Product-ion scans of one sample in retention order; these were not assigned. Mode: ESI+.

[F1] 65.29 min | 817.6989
Mz: [184.0324, 185.0198, 186.0340, 676.6990, 799.6989]
h: [999, 235, 81, 57, 250]

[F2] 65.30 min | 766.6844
Mz: [100.1115, 184.0718]
h: [999, 354]

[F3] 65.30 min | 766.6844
Mz: [184.0969, 461.3085, 487.3461, 537.4442, 565.4841, 566.4343, 593.4440, 594.4781, 595.4968, 596.4982, 625.5242, 706.5864, 707.5764, 748.7177]
h: [329, 84, 92, 96, 190, 184, 139, 120, 120, 91, 999, 76, 87, 109]

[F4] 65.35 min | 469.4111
Mz: [109.0217, 110.0374, 111.0229, 123.1242, 124.0835, 137.1164, 165.1396, 183.1026, 184.0910, 185.1441, 194.1371, 211.0844, 212.1045, 213.1420]
h: [486, 239, 137, 213, 94, 125, 118, 844, 809, 267, 94, 750, 999, 354]

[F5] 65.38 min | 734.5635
Mz: [183.9489, 433.3189, 437.3790, 439.4168, 461.4182, 467.3897, 489.3318, 495.4886, 517.4108, 521.4456, 549.4514, 575.5402, 699.5697, 717.5402]
h: [999, 52, 61, 51, 61, 968, 129, 137, 147, 108, 80, 69, 45, 188]

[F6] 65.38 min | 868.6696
Mz: [183.9636, 611.4716, 683.6067, 727.6379, 809.5798]
h: [999, 34, 102, 168, 33]

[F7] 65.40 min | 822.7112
Mz: [183.9882, 477.3741, 496.4871, 521.3909, 523.5070, 549.4900, 567.5212, 605.6202, 642.8224, 681.5886, 763.6891, 764.6229, 804.7710, 805.6459]
h: [565, 154, 182, 175, 228, 176, 143, 330, 139, 782, 999, 856, 173, 447]

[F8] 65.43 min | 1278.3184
Mz: [265.0349, 326.9787, 341.0377, 355.0883, 370.9985, 372.1489, 373.1215, 416.0362, 429.1708, 430.0938, 445.1877, 446.1071, 503.2744, 582.4686]
h: [259, 446, 602, 999, 253, 268, 310, 338, 588, 265, 627, 541, 263, 261]

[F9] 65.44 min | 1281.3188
Mz: [324.9470, 326.9872, 341.9846, 355.1863, 356.1288, 358.1953, 429.2495, 447.1696, 505.0781, 520.1744, 982.9623, 1249.3596, 1262.8140, 1267.2429]
h: [474, 450, 336, 490, 851, 463, 380, 397, 483, 999, 348, 317, 312, 319]

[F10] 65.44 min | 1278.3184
Mz: [266.8930, 280.9792, 325.1932, 327.0556, 341.0157, 355.0208, 371.1453, 429.1046, 445.0963, 503.2364, 593.2383, 817.0531, 1064.8016, 1260.3427]
h: [105, 271, 128, 206, 410, 764, 515, 999, 538, 298, 151, 98, 88, 127]

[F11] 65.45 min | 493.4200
Mz: [109.0320, 121.0892, 123.0756, 135.0175, 149.0450, 155.1537, 183.0734, 219.1494, 237.1481, 257.1210, 265.2029, 293.2672, 419.3700, 448.3579]
h: [185, 129, 110, 170, 126, 99, 630, 228, 999, 172, 237, 164, 136, 103]

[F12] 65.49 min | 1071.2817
Mz: [184.0717, 223.0622, 237.0776, 238.0782, 239.0744, 240.0752, 311.0948, 355.0664]
h: [42, 80, 999, 371, 213, 42, 36, 30]

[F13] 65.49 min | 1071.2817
Mz: [237.0248, 238.0300, 239.0049, 281.0166, 311.0999, 312.1107, 313.0402, 355.0977, 356.0035, 357.0501, 371.0754, 372.0604, 429.1673, 431.0884]
h: [999, 451, 306, 60, 125, 91, 68, 119, 109, 93, 107, 108, 70, 85]

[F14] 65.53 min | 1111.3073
Mz: [313.2017, 476.1754, 488.0020, 502.3326, 504.1661, 507.2838, 766.3276, 770.6226, 969.9036, 970.7711, 1059.8673, 1072.5535, 1075.1346, 1093.2019]
h: [366, 425, 413, 995, 578, 406, 708, 482, 559, 806, 506, 515, 479, 999]

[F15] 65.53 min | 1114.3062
Mz: [281.0536, 429.2095, 478.2860, 502.2935, 503.1165, 504.2889, 512.2783, 967.7612, 1023.0581, 1036.9406, 1054.9703, 1058.6899, 1095.9279, 1096.8467]
h: [163, 218, 283, 175, 199, 200, 215, 202, 313, 880, 175, 173, 999, 335]

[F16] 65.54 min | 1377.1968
Mz: [488.1907, 743.4537, 753.4591, 754.7876, 756.7784, 805.9038, 829.7091, 869.2164, 973.5173, 991.5168, 1124.1439, 1206.2323, 1246.1587, 1255.8308]
h: [486, 259, 213, 355, 431, 294, 242, 368, 190, 276, 999, 404, 617, 348]

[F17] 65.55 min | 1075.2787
Mz: [223.0622, 224.0620, 225.0587, 237.0775, 238.0781, 239.0742, 240.0750, 241.0710]
h: [64, 43, 33, 999, 501, 489, 173, 31]

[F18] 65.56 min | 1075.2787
Mz: [237.0099, 238.0107, 238.9902, 239.9785, 311.1023, 312.0972, 313.1587, 342.9692, 355.0889, 356.1431, 356.9749, 357.9922, 609.1700, 686.2538]
h: [999, 632, 738, 340, 206, 178, 133, 106, 170, 125, 230, 147, 100, 97]

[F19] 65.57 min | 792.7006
Mz: [100.1115, 184.0720, 185.0755, 186.0763]
h: [999, 620, 101, 57]

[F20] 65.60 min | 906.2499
Mz: [149.0438, 167.0542, 221.0827, 225.0411, 239.0932, 281.0493, 285.0078, 299.0595, 341.0156, 355.0675, 359.0258, 400.9814, 415.0340, 429.0853]
h: [447, 161, 554, 400, 354, 253, 349, 528, 396, 971, 999, 118, 176, 277]

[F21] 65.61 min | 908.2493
Mz: [149.0437, 221.0825, 225.0410, 239.0933, 281.0484, 285.0078, 299.0595, 341.0149, 355.0671, 356.0676, 357.0649, 359.0254, 360.0258, 361.0241]
h: [619, 733, 584, 426, 308, 392, 582, 425, 961, 464, 556, 999, 418, 484]

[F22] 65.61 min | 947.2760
Mz: [285.1191, 386.2895, 503.6829, 520.4406, 613.3182, 618.4998, 661.4733, 663.6259, 674.5533, 691.4890, 785.4755, 885.1609, 929.7275, 938.8059]
h: [351, 844, 330, 448, 382, 504, 334, 415, 352, 999, 391, 381, 437, 322]

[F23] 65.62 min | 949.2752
Mz: [296.2010, 331.3319, 334.3858, 389.2570, 589.9753, 645.4769, 671.8834, 693.5813, 754.0361, 779.7919, 783.8116, 870.7020, 930.9126, 931.8335]
h: [448, 999, 633, 427, 414, 710, 390, 437, 764, 515, 435, 730, 412, 783]

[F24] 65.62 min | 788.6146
Mz: [184.0006, 439.3597, 440.3586, 441.3932, 491.5155, 493.4410, 543.4191, 570.4861, 571.4411, 599.5521, 647.6051, 753.7117, 770.6906, 771.6676]
h: [999, 98, 155, 120, 61, 66, 72, 135, 170, 141, 189, 58, 86, 893]

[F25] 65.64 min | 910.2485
Mz: [149.0438, 221.0826, 225.0410, 239.0930, 287.0043, 299.0594, 301.0569, 355.0672, 356.0678, 357.0656, 358.0656, 359.0268, 360.0261, 361.0241]
h: [801, 748, 591, 510, 367, 565, 534, 685, 588, 957, 399, 699, 527, 999]

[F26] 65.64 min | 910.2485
Mz: [341.0108, 342.0543, 343.0035, 355.0518, 356.0629, 357.0739, 358.0482, 359.0754, 429.0534, 430.0932, 431.0717, 432.0525, 433.0947, 893.0972]
h: [162, 146, 225, 352, 315, 524, 213, 116, 404, 440, 999, 474, 366, 111]

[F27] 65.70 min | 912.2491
Mz: [149.0438, 151.0404, 221.0825, 223.0791, 225.0412, 227.0375, 285.0077, 287.0050, 301.0568, 357.0650, 359.0257, 361.0239, 362.0238, 363.0213]
h: [999, 459, 539, 452, 541, 470, 372, 526, 569, 431, 357, 869, 547, 471]

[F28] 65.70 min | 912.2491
Mz: [342.9526, 355.0096, 356.0146, 357.0112, 358.0787, 359.0063, 429.0047, 430.0608, 431.0446, 432.0302, 433.0350, 434.0101, 435.0110, 895.0601]
h: [283, 188, 233, 613, 351, 355, 203, 334, 999, 785, 927, 280, 206, 207]

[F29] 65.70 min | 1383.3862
Mz: [325.0121, 355.2636, 415.0722, 429.0490, 430.1377, 503.0883, 504.0744, 1317.4323, 1318.8258, 1333.6844, 1334.6115, 1335.3352, 1349.3861, 1366.1489]
h: [67, 111, 56, 190, 120, 217, 57, 60, 50, 88, 174, 999, 362, 135]

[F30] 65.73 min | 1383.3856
Mz: [327.1366, 340.9989, 355.0865, 370.2767, 428.9584, 430.1461, 503.2599, 503.9883, 816.2137, 873.4742, 1318.1501, 1332.8351, 1334.3651, 1348.2091]
h: [181, 249, 140, 135, 256, 332, 155, 184, 151, 160, 189, 193, 999, 219]

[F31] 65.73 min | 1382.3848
Mz: [324.9385, 341.0032, 355.1320, 429.1590, 503.1808, 651.3343, 1021.2860, 1095.0841, 1111.3519, 1331.3324, 1333.2910, 1334.0538, 1346.7505, 1347.4440]
h: [50, 44, 188, 133, 183, 42, 37, 81, 36, 63, 999, 37, 86, 206]

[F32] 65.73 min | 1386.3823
Mz: [281.0193, 342.0584, 343.9947, 355.0458, 357.0699, 429.0594, 431.9827, 505.1348, 506.0356, 831.6952, 1335.4690, 1337.3262, 1351.4517]
h: [77, 63, 39, 90, 49, 64, 90, 125, 35, 41, 137, 999, 133]

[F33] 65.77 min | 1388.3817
Mz: [357.0271, 372.1649, 416.1169, 506.1842, 507.1863, 782.5299, 1322.0472, 1339.4274, 1353.3649, 1356.1823]
h: [188, 92, 47, 194, 68, 127, 162, 999, 420, 96]

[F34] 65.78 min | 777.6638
Mz: [184.0345, 392.3762, 393.3247, 521.4629, 653.6238, 654.6449, 759.7545, 760.5756]
h: [130, 58, 68, 34, 110, 999, 76, 48]

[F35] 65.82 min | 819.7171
Mz: [100.1115, 124.9990, 184.0720, 185.0755, 186.0762]
h: [41, 45, 999, 259, 154]

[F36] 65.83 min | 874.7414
Mz: [183.9594, 551.5154, 575.4332, 577.5088, 601.5244, 603.4764, 689.6040, 733.6041, 815.5990, 831.5743, 842.8160, 856.7693, 857.7042, 874.7338]
h: [266, 93, 126, 107, 399, 124, 999, 532, 520, 345, 270, 314, 252, 236]

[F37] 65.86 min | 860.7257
Mz: [184.0528, 515.4854, 521.4921, 549.4670, 587.5140, 595.4755, 601.7520, 675.6477, 719.7429, 762.7080, 801.6660, 825.7809, 842.6837, 843.7535]
h: [165, 290, 225, 180, 168, 163, 172, 324, 172, 175, 643, 136, 619, 999]

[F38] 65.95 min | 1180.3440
Mz: [1129.8098, 1130.6547, 1131.2866, 1180.3396]
h: [56, 143, 999, 459]

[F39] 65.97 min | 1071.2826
Mz: [149.0434, 221.0824, 223.0607, 225.0420, 237.0775, 238.0782, 239.0747, 299.0576, 311.0946, 355.0700, 359.0218]
h: [47, 45, 67, 35, 999, 234, 129, 41, 52, 49, 37]

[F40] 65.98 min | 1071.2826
Mz: [236.9617, 237.9699, 239.0340, 280.9656, 311.1254, 312.0791, 341.0076, 354.9966, 357.0625, 371.0995, 385.1323, 429.1505, 460.5190, 1039.1808]
h: [999, 388, 174, 91, 170, 85, 85, 317, 159, 91, 95, 92, 98, 87]

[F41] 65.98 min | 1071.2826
Mz: [236.9740, 238.0546, 281.0550, 282.0041, 311.0219, 312.0858, 355.1523, 356.1559, 371.0764, 429.0247, 459.1483, 503.1036, 608.1863, 1038.4337]
h: [999, 502, 259, 119, 180, 145, 220, 182, 130, 161, 178, 136, 117, 117]

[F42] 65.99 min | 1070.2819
Mz: [236.9812, 281.0608, 311.1146, 341.0287, 354.9995, 371.0195, 385.0447, 415.0296, 429.1184, 445.0782, 459.1355, 503.1649, 607.1785, 1037.2294]
h: [999, 170, 213, 93, 323, 123, 86, 60, 224, 104, 97, 150, 55, 78]

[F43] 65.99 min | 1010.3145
Mz: [149.0450, 172.9424, 184.0731, 203.0942, 223.0601, 224.2412, 225.0433, 237.0776, 238.0785, 239.0752, 239.9730, 311.0947, 732.7672, 927.6362]
h: [47, 35, 47, 35, 50, 36, 43, 999, 243, 120, 37, 48, 37, 36]

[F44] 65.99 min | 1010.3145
Mz: [236.9646, 238.0451, 239.0300, 266.9983, 311.0309, 312.1628, 313.1273, 371.0822, 429.0639, 460.1585, 534.4005, 682.2656, 905.4009, 979.8934]
h: [999, 286, 260, 43, 125, 46, 49, 71, 45, 49, 48, 45, 51, 60]

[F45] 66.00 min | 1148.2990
Mz: [223.0620, 237.0777, 238.0781, 239.0742, 240.0751, 311.0940]
h: [82, 999, 333, 286, 49, 36]

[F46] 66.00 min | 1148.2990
Mz: [237.0120, 238.0042, 239.0599, 281.0633, 282.9705, 311.0695, 312.1309, 341.0071, 355.1210, 357.0343, 431.2118, 609.2161, 610.1534, 788.4425]
h: [999, 493, 402, 163, 156, 292, 219, 201, 262, 302, 175, 213, 212, 153]

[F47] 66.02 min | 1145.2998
Mz: [237.0555, 238.1213, 267.0248, 281.0314, 311.1428, 341.0830, 355.0239, 356.0273, 371.1067, 385.1536, 429.1465, 430.1421, 445.1560, 459.1793]
h: [999, 318, 127, 270, 442, 165, 425, 157, 118, 240, 267, 147, 170, 120]

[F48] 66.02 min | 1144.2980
Mz: [237.0035, 280.9594, 311.0894, 341.0100, 354.9802, 371.1212, 385.1312, 429.0916, 445.0705, 459.1644, 503.0002, 533.1985, 607.0884, 681.1536]
h: [999, 197, 371, 175, 368, 110, 148, 343, 126, 157, 146, 103, 119, 151]

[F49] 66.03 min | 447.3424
Mz: [85.0896, 99.0630, 141.0848, 149.0694, 289.0795, 307.1329, 429.4800, 431.2129]
h: [209, 169, 775, 37, 999, 316, 87, 135]

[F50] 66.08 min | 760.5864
Mz: [184.0193, 439.3859, 467.3806, 487.3593, 495.4461, 523.4852, 543.4119, 742.6498, 743.6118]
h: [999, 163, 30, 36, 374, 48, 52, 31, 149]

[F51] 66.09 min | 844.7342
Mz: [183.9738, 184.9755, 185.9565, 513.4606, 514.3899, 563.4751, 564.4694, 644.5757, 659.6781, 671.5244, 672.5016, 703.5076, 785.6285, 826.7424]
h: [999, 182, 75, 102, 100, 76, 114, 69, 147, 130, 249, 121, 120, 173]

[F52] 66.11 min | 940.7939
Mz: [280.9926, 591.4893, 593.5051, 595.4637, 625.5270, 627.5394, 641.4790, 643.5125, 653.6033, 667.5153, 881.5958, 905.7446, 922.8860, 923.7294]
h: [148, 186, 279, 148, 376, 221, 230, 153, 178, 553, 626, 558, 195, 999]

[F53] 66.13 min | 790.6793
Mz: [183.9681, 184.9944, 489.3291, 492.4043, 493.4563, 518.3831, 519.4054, 547.5043, 574.4967, 575.5474, 605.5314, 649.5471, 772.7311, 773.6412]
h: [999, 93, 47, 71, 59, 81, 58, 49, 62, 84, 303, 146, 118, 292]

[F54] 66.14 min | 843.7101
Mz: [183.9950, 184.9976, 513.4014, 563.4302, 587.4824, 643.4756, 671.5074, 702.6578, 784.7542, 825.7526]
h: [999, 163, 151, 119, 39, 44, 185, 58, 37, 173]

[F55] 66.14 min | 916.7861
Mz: [91.0536, 95.0851, 109.1010, 123.1163, 124.9986, 146.9807, 184.0719, 556.3413, 589.4205, 601.5157, 617.5077, 619.5253, 711.6268, 733.6010]
h: [42, 113, 49, 48, 54, 125, 999, 47, 63, 145, 130, 107, 50, 176]

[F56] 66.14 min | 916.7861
Mz: [589.4391, 591.5181, 594.5096, 595.5392, 601.5244, 617.5562, 619.5161, 629.5392, 642.4958, 643.4961, 857.6178, 881.8201, 898.7794, 899.7397]
h: [242, 98, 80, 90, 999, 818, 474, 139, 100, 224, 386, 237, 113, 491]

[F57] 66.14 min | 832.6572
Mz: [97.1007, 180.0119, 184.0719, 185.0746, 410.2603, 416.8574, 434.6748, 497.7488, 601.8412, 649.5043, 655.9933, 691.6445, 783.0328, 785.4504]
h: [54, 38, 999, 143, 36, 33, 42, 35, 36, 46, 37, 570, 33, 36]

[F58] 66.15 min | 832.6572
Mz: [184.0139, 266.9115, 282.0124, 299.0643, 354.9792, 356.0699, 429.9990, 503.3867, 547.4542, 577.6340, 649.5352, 690.6945, 691.6892, 773.8413]
h: [184, 214, 83, 45, 811, 104, 68, 158, 95, 44, 223, 142, 999, 307]

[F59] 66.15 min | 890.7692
Mz: [565.5007, 569.4316, 570.4663, 571.4703, 575.5116, 577.5346, 589.5198, 591.4941, 593.5231, 603.5302, 617.5250, 707.6128, 831.5692, 873.6995]
h: [148, 157, 384, 375, 400, 371, 306, 716, 309, 450, 999, 168, 767, 755]

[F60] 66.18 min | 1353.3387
Mz: [341.0390, 343.0557, 355.1042, 357.0393, 371.0485, 429.1202, 430.1169, 430.9725, 445.0795, 446.0746, 504.0293, 519.2426, 520.1144, 634.7844]
h: [379, 354, 775, 402, 630, 999, 354, 370, 584, 154, 238, 268, 370, 161]

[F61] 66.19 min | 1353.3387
Mz: [324.9771, 341.0050, 355.1015, 356.0842, 371.0707, 372.1415, 429.1101, 430.1005, 445.0956, 446.0839, 503.1960, 504.2407, 520.1625, 1353.3336]
h: [268, 725, 999, 425, 581, 460, 308, 540, 602, 583, 498, 454, 320, 462]

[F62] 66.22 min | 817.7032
Mz: [183.9875, 184.9923, 186.0488, 799.7017]
h: [999, 111, 41, 150]

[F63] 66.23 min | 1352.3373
Mz: [280.8800, 323.0582, 324.9962, 326.9061, 341.0991, 355.0900, 355.8351, 370.9664, 429.1329, 445.1630, 503.1367, 651.0592, 775.5292, 1165.8778]
h: [187, 78, 332, 98, 447, 818, 82, 587, 815, 999, 192, 57, 91, 58]

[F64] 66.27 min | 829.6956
Mz: [184.0402, 184.9505, 465.3975, 551.5302, 565.2358, 573.6714, 576.0233, 577.4966, 601.6042, 687.7688, 688.7130, 770.4973, 811.8496, 812.6912]
h: [999, 69, 42, 68, 43, 135, 42, 36, 88, 71, 725, 105, 253, 170]

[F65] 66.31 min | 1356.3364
Mz: [283.0710, 341.0295, 342.1517, 354.9803, 357.0495, 371.0506, 375.7003, 429.1804, 430.0602, 432.1852, 445.2392, 505.0289, 903.6873, 1337.8567]
h: [230, 482, 241, 543, 367, 250, 462, 184, 298, 299, 999, 239, 173, 403]

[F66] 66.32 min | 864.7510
Mz: [517.4097, 519.4385, 551.5132, 565.4639, 567.4434, 569.4688, 577.4950, 591.4969, 593.3207, 647.6154, 649.4912, 805.6285, 829.6509, 847.6132]
h: [318, 84, 75, 627, 164, 127, 606, 802, 51, 144, 190, 459, 65, 999]

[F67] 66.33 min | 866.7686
Mz: [184.0456, 518.5199, 519.5834, 566.5171, 567.5698, 578.5564, 579.6115, 592.4656, 593.5126, 649.4895, 681.6810, 725.6323, 807.6334, 849.6971]
h: [434, 182, 169, 337, 349, 321, 286, 448, 612, 157, 162, 309, 481, 999]

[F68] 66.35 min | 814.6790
Mz: [184.0442, 184.9695, 467.3931, 468.4721, 469.4266, 494.4850, 495.5459, 548.5558, 549.4724, 599.5056, 673.6263, 795.9192, 796.7097, 797.6278]
h: [999, 129, 72, 101, 89, 56, 55, 58, 65, 43, 42, 49, 193, 349]

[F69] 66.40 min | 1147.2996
Mz: [223.0615, 237.0774, 238.0780, 239.0740, 240.0750, 311.0950, 355.0676]
h: [87, 999, 326, 164, 37, 44, 30]

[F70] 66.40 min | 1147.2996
Mz: [236.9714, 237.9117, 239.0030, 311.0449, 312.0814, 341.0773, 355.1151, 371.1060, 372.1365, 429.0699, 431.1396, 608.1430, 609.1480, 1114.2612]
h: [999, 312, 423, 425, 272, 205, 391, 215, 204, 214, 164, 167, 183, 175]

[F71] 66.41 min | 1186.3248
Mz: [490.3462, 549.2333, 576.3537, 577.2468, 636.7343, 731.5729, 774.5532, 818.9720, 853.5720, 917.8115, 947.6801, 1105.2417, 1127.9272, 1169.0973]
h: [150, 108, 999, 229, 316, 485, 285, 111, 136, 118, 163, 221, 182, 224]

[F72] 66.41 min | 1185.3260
Mz: [323.1559, 549.6385, 556.5125, 560.5535, 568.3624, 574.5780, 585.4485, 782.6235, 844.3634, 849.6106, 1038.1843, 1052.8221, 1055.0326, 1126.7329]
h: [557, 670, 278, 295, 318, 398, 231, 526, 213, 780, 296, 999, 624, 271]

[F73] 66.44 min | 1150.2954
Mz: [193.0314, 208.0347, 223.0624, 224.0636, 225.0571, 237.0776, 238.0785, 239.0742, 240.0755, 241.0690, 264.0970, 428.7975, 619.9920, 1118.9768]
h: [31, 49, 97, 32, 39, 999, 449, 601, 173, 62, 32, 35, 32, 31]

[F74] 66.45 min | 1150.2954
Mz: [237.0576, 238.0296, 239.0545, 240.0597, 312.9937, 355.0378, 373.1141, 464.3556, 523.3404, 524.2198, 627.6310, 835.3779, 1090.8887, 1091.9447]
h: [790, 592, 999, 498, 786, 583, 471, 446, 621, 492, 528, 516, 906, 476]

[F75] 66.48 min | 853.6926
Mz: [120.9654, 124.9993, 164.0073, 184.0721, 185.0756, 690.6430, 712.6252, 810.6021]
h: [183, 35, 324, 999, 106, 277, 286, 40]

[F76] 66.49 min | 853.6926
Mz: [184.0256, 551.4858, 597.4988, 670.6063, 711.6785, 712.6571, 730.6436, 794.6071, 809.7025, 810.6279, 835.6838, 836.6848]
h: [144, 74, 40, 37, 73, 999, 42, 301, 67, 817, 48, 81]

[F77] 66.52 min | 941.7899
Mz: [91.0533, 146.9805, 162.7962, 184.0717, 291.0010, 542.9379, 737.6321, 759.6175, 799.8286, 823.5478, 883.5939]
h: [61, 325, 50, 999, 46, 42, 80, 471, 43, 63, 65]

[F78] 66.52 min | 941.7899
Mz: [595.6111, 615.4719, 627.6140, 643.6987, 645.5629, 649.5326, 663.5825, 669.6154, 687.6028, 759.6440, 882.6348, 883.6222, 924.7765, 925.7539]
h: [111, 127, 119, 158, 128, 98, 111, 119, 180, 177, 129, 999, 291, 582]

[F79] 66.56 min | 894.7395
Mz: [184.0278, 565.4153, 566.5254, 575.5774, 577.4877, 589.4404, 590.5156, 613.6590, 666.4971, 693.6206, 694.6051, 709.6293, 753.7026, 876.7041]
h: [846, 361, 420, 159, 178, 235, 220, 163, 202, 166, 430, 293, 999, 285]

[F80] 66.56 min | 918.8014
Mz: [591.5573, 601.6068, 602.5764, 603.5327, 617.3891, 618.6879, 619.5870, 620.5204, 621.5364, 733.7659, 859.7642, 883.8473, 900.8330, 901.9076]
h: [603, 455, 650, 789, 669, 528, 876, 366, 751, 307, 390, 999, 347, 993]

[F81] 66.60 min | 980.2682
Mz: [149.0438, 221.0826, 225.0411, 239.0933, 281.0490, 285.0077, 299.0598, 300.0601, 341.0162, 355.0678, 356.0674, 359.0260, 360.0266, 415.0338]
h: [940, 764, 585, 501, 610, 346, 999, 286, 409, 691, 456, 913, 486, 396]

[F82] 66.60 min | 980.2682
Mz: [149.0437, 167.0541, 221.0825, 225.0410, 239.0931, 281.0487, 285.0073, 299.0594, 341.0153, 344.9737, 355.0672, 359.0255, 415.0336, 429.0853]
h: [739, 256, 629, 610, 424, 486, 323, 999, 398, 235, 835, 946, 407, 223]

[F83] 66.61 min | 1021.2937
Mz: [499.8700, 624.7988, 627.6992, 691.5002, 692.5412, 693.7064, 717.5326, 718.5410, 737.7063, 738.7606, 960.8188, 962.7589, 1002.8868, 1004.0482]
h: [165, 162, 350, 324, 999, 250, 198, 436, 185, 253, 161, 241, 368, 365]

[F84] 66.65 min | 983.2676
Mz: [281.0084, 282.0110, 283.1083, 342.0135, 355.0558, 356.0527, 429.0690, 430.0779, 431.1006, 503.1779, 504.1687, 505.0767, 506.0508, 966.2455]
h: [944, 554, 650, 398, 469, 547, 772, 963, 999, 466, 696, 716, 664, 429]

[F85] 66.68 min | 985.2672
Mz: [149.0436, 221.0824, 225.0409, 239.0934, 281.0493, 299.0598, 300.0607, 301.0569, 355.0654, 357.0648, 359.0267, 360.0273, 361.0220, 362.0251]
h: [999, 716, 681, 455, 411, 699, 569, 765, 484, 520, 457, 514, 729, 423]

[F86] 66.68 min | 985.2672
Mz: [281.0125, 281.9915, 283.0141, 342.9839, 357.0462, 429.0807, 430.0657, 431.0778, 432.0652, 433.0756, 505.1235, 506.1230, 507.0881, 968.1350]
h: [643, 465, 758, 380, 444, 419, 569, 999, 816, 477, 679, 758, 425, 370]

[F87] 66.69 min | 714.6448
Mz: [439.3643, 440.3477, 441.3394, 467.3941, 468.4127, 469.3820, 470.0002, 495.4494, 496.4341, 497.4042, 498.1191, 525.4402]
h: [44, 147, 121, 242, 856, 902, 32, 177, 723, 999, 40, 39]

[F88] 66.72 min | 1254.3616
Mz: [1205.1650]
h: [999]

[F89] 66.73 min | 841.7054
Mz: [184.0180, 493.4095, 494.4076, 495.4487, 496.4232, 544.5563, 546.5540, 598.5255, 656.6849, 782.6301, 806.7271, 823.7316, 824.6768, 825.3835]
h: [999, 52, 160, 321, 184, 57, 56, 79, 47, 101, 42, 309, 564, 41]

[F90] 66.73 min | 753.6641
Mz: [364.3017, 365.2502, 389.3780, 390.3350, 392.3307, 393.3424, 451.4640, 454.4149, 469.5143, 563.5796, 612.6166, 695.6360, 735.6168, 736.5720]
h: [999, 571, 447, 546, 620, 517, 193, 341, 232, 227, 182, 677, 528, 307]

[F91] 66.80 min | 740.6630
Mz: [439.3864, 440.3986, 441.3794, 467.4336, 468.4410, 469.4336, 493.5368, 494.4465, 495.4614, 521.4800, 522.4758, 523.4865, 551.5298, 723.6770]
h: [72, 225, 183, 61, 155, 155, 71, 220, 307, 163, 676, 999, 80, 158]

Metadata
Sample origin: Mus musculus
Run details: method: LC-MS/MS lipidomics, HSS T3 column, Velos Orbitrap, positive mode; strain: C57BL/6J; material: lung
Dataset: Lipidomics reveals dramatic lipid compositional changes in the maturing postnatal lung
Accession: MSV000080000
